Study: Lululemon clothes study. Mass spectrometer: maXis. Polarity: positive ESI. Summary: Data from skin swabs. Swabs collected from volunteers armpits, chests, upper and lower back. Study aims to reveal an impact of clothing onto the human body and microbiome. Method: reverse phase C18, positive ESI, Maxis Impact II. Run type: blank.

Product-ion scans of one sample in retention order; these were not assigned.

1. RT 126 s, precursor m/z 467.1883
strong (>30%): 467.189
medium (5-30%): 267.120 287.139 239.093 269.127 321.130 266.156 223.094 260.051 257.136 267.164 183.058 253.100 283.137

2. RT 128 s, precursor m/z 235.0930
strong (>30%): 235.093 135.082 217.121
medium (5-30%): 172.044 217.101 147.115 181.115 189.050 113.059 129.095 143.083 174.146 216.131 193.083

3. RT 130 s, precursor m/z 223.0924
strong (>30%): 223.093
medium (5-30%): 107.044 179.105 205.188 206.986 200.974 191.944 176.088 216.972 179.001 215.031
weak (<5%): 78.879

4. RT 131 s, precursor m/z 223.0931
strong (>30%): 223.095 183.062
medium (5-30%): 159.972 211.049 220.060 185.096 121.086 110.974 184.076 98.972 187.065 187.114 135.075 143.002

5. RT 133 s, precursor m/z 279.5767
strong (>30%): 277.068 268.070 259.061
medium (5-30%): 238.048 109.030 179.031 269.088 277.041 184.084 239.010 237.042 169.049 210.994 213.109

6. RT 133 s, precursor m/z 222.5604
strong (>30%): 211.142 87.047 96.061 141.963 136.109 98.976 123.080 211.029 135.047 221.048 213.051 177.126 195.092 150.006

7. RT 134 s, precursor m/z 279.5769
strong (>30%): 268.071 269.073 259.067 148.025 185.081 181.078 203.026 223.092 233.905 221.083 193.042 261.069 110.032 165.059

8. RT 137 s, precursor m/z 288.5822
strong (>30%): 268.071 185.081 259.078 277.074 97.031 238.989 170.019 170.052 267.953 254.020
medium (5-30%): 110.977 165.052 167.066 223.034

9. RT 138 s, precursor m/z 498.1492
strong (>30%): 185.081 498.150 186.085
medium (5-30%): 281.133 283.153 252.125 259.062 294.157 439.367 173.159 281.109 179.047 267.109 158.997

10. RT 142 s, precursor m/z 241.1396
strong (>30%): 241.139
medium (5-30%): 209.098 99.039 149.061 205.089 207.133 195.139 225.147 146.968 189.130 125.061 170.044 165.085 174.967

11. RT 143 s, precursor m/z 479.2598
strong (>30%): 251.124
medium (5-30%): 252.128 195.106 241.139 251.081 239.124 410.191 236.192 251.039 177.050 268.122 310.043 267.118 451.746

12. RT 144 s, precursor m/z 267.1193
strong (>30%): 267.121
medium (5-30%): 168.110 187.065 203.071 207.098 251.089 129.063 249.142 265.140 175.077 250.102 96.090 265.104 169.048

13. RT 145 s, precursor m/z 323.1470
strong (>30%): 323.144
medium (5-30%): 181.045 179.015 265.117 187.098 267.128 209.170 260.028 196.996 257.990 283.073 289.110 307.153 205.068

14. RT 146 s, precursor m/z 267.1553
strong (>30%): 267.157 225.078
medium (5-30%): 231.099 195.103 202.085 173.091 194.017 209.075 217.069 105.033 209.095 167.102 187.021 199.067

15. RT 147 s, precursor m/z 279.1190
strong (>30%): 279.120 185.044
medium (5-30%): 162.031 221.113 241.105 244.092 270.134 193.992 186.124 157.998 204.080 222.088 261.067 221.012

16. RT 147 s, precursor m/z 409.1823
strong (>30%): 409.184
medium (5-30%): 407.183 261.057 345.164 284.040 177.004 212.104 278.174 291.074 124.038 315.106 125.096 371.035 239.047

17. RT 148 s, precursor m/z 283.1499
strong (>30%): 283.151
medium (5-30%): 265.143 268.076 249.151 99.045 149.059 225.105 184.038 117.109 151.037
weak (<5%): 237.025 281.144 158.095 225.045

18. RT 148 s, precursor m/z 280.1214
strong (>30%): 223.088 263.146 165.051 221.077 244.126 109.073 203.111 207.141 203.069 263.899 260.931 93.069 109.104 221.036

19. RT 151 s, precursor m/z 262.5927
strong (>30%): 251.087
medium (5-30%): 260.096 242.081 219.017 193.088 158.995 204.066 137.022 251.197 174.057 188.066 199.116 241.068 114.090

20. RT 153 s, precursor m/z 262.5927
strong (>30%): 251.082 189.125 227.072 98.974 158.997
medium (5-30%): 182.057 161.104 191.063 161.056 142.999 181.130 203.251 166.115 145.098

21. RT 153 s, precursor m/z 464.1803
strong (>30%): 185.058 251.121 281.134 376.139 115.043 265.144 385.102 153.128 364.124 387.227 345.334 363.140 294.140 200.179

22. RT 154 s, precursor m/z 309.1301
strong (>30%): 309.130 165.089 262.052 176.048 290.137 208.074 248.938
medium (5-30%): 219.062 235.094 232.066 241.006 98.985 167.070 175.154

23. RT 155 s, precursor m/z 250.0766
strong (>30%): 250.078
medium (5-30%): 193.063 107.049 223.062 201.008 221.040 219.019 184.037 237.019 217.095 133.049 184.005 239.114 242.092

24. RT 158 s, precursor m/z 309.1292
strong (>30%): 309.132 158.996
medium (5-30%): 307.147 222.118 298.081 218.044 235.086 227.022 150.028 177.000 261.086 289.087 172.131 235.021

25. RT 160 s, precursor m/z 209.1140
strong (>30%): 209.115 125.098
medium (5-30%): 139.104 191.140 153.092 149.050 105.035 193.121 119.096 124.118 123.104 127.077 204.974 165.051

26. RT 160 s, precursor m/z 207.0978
strong (>30%): 207.098 177.083 200.089 95.083 186.075 187.057 149.097 123.084 189.094 190.109 171.045 109.100 105.027 179.023

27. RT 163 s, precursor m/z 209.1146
strong (>30%): 209.113 149.090 177.027
medium (5-30%): 137.063 123.093 149.044 163.112 167.143 191.115 149.066 165.056 155.033 170.052 127.071

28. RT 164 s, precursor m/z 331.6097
strong (>30%): 320.099 181.049 249.112 167.067
medium (5-30%): 311.120 202.054 222.076 321.101 149.063 158.994 283.040 269.084 295.107 116.986

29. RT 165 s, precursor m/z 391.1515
strong (>30%): 219.102 207.103 315.095
medium (5-30%): 220.101 174.070 215.052 281.057 322.298 202.096 85.026 177.009 181.046 116.986 184.102

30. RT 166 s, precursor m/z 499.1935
strong (>30%): 499.195 185.078
medium (5-30%): 153.015 121.018 151.039 208.108 255.240 181.048 293.129 333.051 128.047 140.071 281.138 443.087
